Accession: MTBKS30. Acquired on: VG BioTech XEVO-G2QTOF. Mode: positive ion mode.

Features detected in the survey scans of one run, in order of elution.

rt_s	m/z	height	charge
255	652.232	7.3e2	-
255	634.232	6.3e2	-
255	620.252	9.4e2	1
255	665.214	5.8e2	-
255	664.278	5.2e2	-
255	509.185	5.1e2	-
255	632.223	4.8e2	-
255	450.103	7.6e2	-
255	637.247	4.4e2	-
255	111.022	4.4e2	-
255	664.219	9.2e2	-
255	852.289	4.8e2	-
255	705.232	9.2e2	-
255	506.198	6.8e2	-
255	473.202	4.5e2	-
256	450.117	1.2e3	-
256	321.101	6.8e2	-
256	303.045	6.0e2	-
256	337.098	4.8e2	-
256	581.205	4.3e2	-
256	207.140	8.5e2	-
256	545.200	6.0e2	-
256	295.093	5.5e2	-
256	137.097	4.9e2	-
256	636.235	7.6e2	-
256	225.149	6.7e2	-
256	666.215	5.2e2	-
256	654.251	4.7e2	-
256	652.247	1.2e3	-
256	652.266	4.7e2	-
256	292.099	7.3e2	-
256	618.239	5.2e2	-
256	664.198	6.6e2	-
256	167.035	4.5e2	-
257	551.096	1.0e3	-
257	483.207	5.8e2	-
257	254.154	1.1e3	-
257	151.112	1.0e3	-
257	648.225	7.7e2	-
257	295.096	4.7e2	-
